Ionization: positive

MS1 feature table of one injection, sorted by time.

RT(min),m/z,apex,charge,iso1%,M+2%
5.91,313.635,3.5e3,2,53,-
5.92,291.646,1.3e4,2,36,-
5.93,291.197,5.1e3,-,-,-
5.93,566.319,5.1e3,-,-,-
5.93,440.276,5.4e3,-,-,-
5.93,786.597,3.5e3,-,-,-
5.94,272.933,8.3e3,-,-,-
5.94,442.352,5.5e3,1,25,-
5.94,790.553,3.9e3,-,-,-
5.94,256.954,3.5e3,-,-,-
5.95,398.326,1.3e4,-,-,-
5.95,255.945,1.3e4,-,-,-
5.96,566.273,7.8e3,-,-,-
5.96,269.643,5.8e3,-,-,-
5.96,231.907,5.5e3,-,-,-
5.96,504.305,1.3e4,1,27,-
5.96,301.215,1.1e4,-,-,-
5.96,302.616,4.9e3,2,36,-
5.97,521.192,5.1e3,-,-,-
5.97,548.271,4.8e3,-,-,-
5.97,503.187,6.6e3,1,27,-
5.97,282.625,4.3e3,-,-,-
5.98,388.319,6.0e3,1,30,-
5.98,302.217,4.3e3,-,-,-
5.98,517.348,3.5e3,-,-,-
5.99,303.648,2.9e4,2,32,-
5.99,652.288,4.0e3,1,36,-
5.99,400.331,3.7e3,-,-,-
5.99,500.272,2.8e4,1,24,-
5.99,516.240,2.2e4,1,22,-
5.99,590.319,1.8e4,-,-,-
5.99,337.274,1.7e4,1,21,-
5.99,478.514,1.6e4,-,-,-
5.99,460.279,1.5e4,1,23,-
5.99,497.197,1.1e4,1,28,-
5.99,270.622,1.1e4,-,-,-
5.99,524.272,9.6e3,-,-,-
5.99,259.124,7.3e3,2,27,-
5.99,540.238,7.1e3,-,-,-
6.00,603.292,1.5e4,-,-,-
6.00,479.186,1.3e4,-,-,-
6.00,455.185,9.2e3,1,22,-
6.00,659.246,8.9e3,1,30,-
6.00,361.273,8.9e3,1,25,-
6.00,250.634,5.3e3,-,-,-
6.00,350.315,4.7e3,-,-,-
6.00,457.228,4.4e3,1,26,-
6.00,487.373,3.5e3,-,-,-
6.01,457.399,1.1e4,1,27,-
6.01,508.339,4.4e3,-,-,-
6.01,298.044,2.9e4,-,-,-
6.01,188.919,1.3e4,-,-,-
6.01,101.950,1.1e4,-,-,-
6.01,231.907,7.2e3,-,-,-
6.01,77.039,5.4e3,-,-,-
6.01,273.954,4.1e3,-,-,-
6.02,330.120,1.7e4,-,-,-
6.02,518.288,1.2e4,2,56,-
6.02,643.275,9.8e3,-,-,-
6.02,314.305,8.2e3,3,50,-
6.02,530.288,7.8e3,-,-,-
6.02,786.595,3.5e3,-,-,-
6.02,621.282,3.0e4,1,25,-
6.02,627.294,2.3e4,1,58,16
6.02,459.355,1.7e4,-,-,-
6.02,521.985,1.7e4,-,-,-
6.02,313.634,1.7e4,2,43,-
6.02,551.311,1.6e4,2,60,-
6.02,588.314,1.2e4,1,34,-
6.02,550.301,9.7e3,2,63,-
6.02,531.321,9.1e3,2,80,-
6.02,319.196,8.5e3,-,-,-
6.02,544.576,8.4e3,-,-,-
6.02,372.528,7.9e3,3,59,-
6.02,240.099,7.8e3,-,-,-
6.02,279.948,7.5e3,-,-,-
6.02,581.798,6.7e3,2,114,-
6.02,589.789,6.2e3,1,23,-
6.02,283.657,5.9e3,1,20,-
6.02,626.271,5.5e3,-,-,-
6.02,308.621,5.0e3,-,-,-
6.02,333.622,4.9e3,-,-,-
6.02,610.310,4.9e3,-,-,-
6.02,507.243,4.6e3,-,-,-
6.02,619.259,4.4e3,-,-,-
6.02,689.257,4.3e3,1,42,-
6.02,642.249,4.0e3,-,-,-
6.02,338.110,3.8e3,2,34,-
6.02,437.374,3.6e3,-,-,-
6.02,688.242,3.6e3,-,-,-
6.03,330.617,8.0e3,2,32,-
6.03,327.076,5.6e3,-,-,-
6.03,316.608,4.4e3,2,30,-
6.04,279.092,1.0e4,-,-,-
6.04,436.282,1.3e4,-,-,-
6.05,370.354,8.4e3,-,-,-
6.05,472.344,4.6e3,1,33,-
6.05,570.351,3.6e3,-,-,-
6.05,313.234,3.5e3,-,-,-
6.06,236.999,4.5e3,-,-,-
6.07,101.949,4.0e3,-,-,-
6.07,239.966,8.8e3,-,-,-
6.07,61.008,7.9e3,-,-,-
6.08,81.521,2.6e4,-,-,-
6.09,399.769,4.4e3,-,-,-
6.09,330.335,1.3e4,1,22,-
6.10,448.341,2.7e4,1,26,-
6.10,184.002,1.2e4,-,-,-
6.10,466.293,1.2e4,1,23,-
6.10,386.327,5.3e3,-,-,-
6.11,272.933,7.8e3,-,-,-
6.11,218.151,4.5e3,-,-,-
6.12,337.103,4.7e3,-,-,-
6.12,235.169,1.6e4,-,-,-
6.12,332.331,5.5e3,1,24,-
6.13,273.646,1.7e4,-,-,-
6.13,528.307,8.9e3,1,30,-
6.13,530.320,7.0e3,1,24,-
6.13,398.312,4.9e3,-,-,-
6.13,504.308,3.5e3,-,-,-
6.14,376.331,1.4e4,1,24,-
6.14,476.276,6.1e3,1,29,-
6.14,398.318,5.4e3,-,-,-
6.14,492.240,4.4e3,-,-,-
6.14,449.196,4.0e3,-,-,-
6.15,313.272,2.8e4,1,20,-
6.15,452.276,1.0e4,1,18,-
6.15,314.280,5.1e3,-,-,-
6.15,319.226,4.7e3,1,24,-
6.15,358.204,3.7e3,-,-,-
6.15,570.354,2.5e4,1,29,-
6.15,546.354,1.0e4,1,30,-
6.15,246.623,8.8e3,-,-,-
6.15,304.654,7.7e3,2,52,-
6.15,335.189,5.1e3,-,-,-
6.15,317.175,4.1e3,-,-,-
6.16,286.310,5.2e3,-,-,-
6.16,301.074,4.3e3,-,-,-
6.16,592.335,4.0e3,-,-,-
6.16,236.999,4.1e3,-,-,-
6.17,597.281,1.8e4,1,26,5
6.17,268.660,1.3e4,2,30,-
6.17,336.220,1.3e4,1,20,-
6.17,340.321,1.1e4,1,23,-
6.17,301.634,9.9e3,2,42,-
6.17,518.550,8.3e3,-,-,-
6.17,564.312,7.8e3,1,36,27
6.17,318.118,4.5e3,-,-,-
6.17,277.154,4.4e3,-,-,-
6.17,259.661,4.3e3,-,-,-
6.17,309.623,2.7e4,2,29,-
6.17,496.740,2.2e4,-,-,-
6.17,515.314,2.0e4,2,53,-
6.17,240.099,1.7e4,1,9,-
6.17,534.293,1.6e4,1,23,-
6.17,603.299,1.3e4,1,31,-
6.17,478.326,1.3e4,1,26,-
6.17,459.248,8.8e3,-,-,-
6.17,295.191,5.1e3,-,-,-
6.17,502.351,4.8e3,1,34,-
6.17,496.859,4.6e3,-,-,-
6.17,665.264,3.9e3,1,33,-
6.18,603.292,1.1e4,1,39,-
6.18,318.623,5.2e3,-,-,-
6.18,665.257,3.9e3,1,33,-
6.18,457.276,1.3e4,1,25,-
6.20,426.346,4.9e3,1,29,-
6.21,481.312,3.7e3,-,-,-
6.21,231.907,4.9e3,-,-,-
6.21,279.647,3.8e3,-,-,-
6.22,125.085,4.9e3,-,-,-
6.22,332.330,1.5e4,1,24,-
6.22,184.001,1.1e4,-,-,-
6.22,184.984,4.8e3,-,-,-
6.22,337.272,3.6e3,1,26,-
6.23,414.335,1.1e4,1,26,-
6.23,605.550,7.2e3,-,-,-
6.23,99.513,5.6e3,-,-,-
6.23,255.942,1.0e4,-,-,-
6.23,225.911,5.1e3,-,-,-
6.23,217.104,4.2e3,-,-,-
6.24,501.353,2.2e4,1,26,-
6.24,359.188,1.0e4,1,25,-
6.24,285.221,9.5e3,-,-,-
6.24,341.177,4.8e3,-,-,-
6.24,343.223,4.6e3,1,24,-
6.24,504.307,1.5e4,1,27,-
6.24,478.320,9.3e3,1,30,-
6.24,218.151,3.8e3,-,-,-
6.25,796.539,1.4e4,1,46,12
6.25,90.507,1.4e4,-,-,-
6.25,327.231,9.2e3,1,21,-
6.26,236.999,4.3e3,-,-,-
6.26,292.654,2.7e4,2,31,-
6.26,757.467,1.5e4,1,39,11
6.26,630.308,4.3e3,-,-,-
6.27,316.230,5.3e3,-,-,-
6.27,331.179,4.1e3,-,-,-
6.27,390.336,2.4e4,1,25,-
6.27,151.096,1.2e4,-,-,-
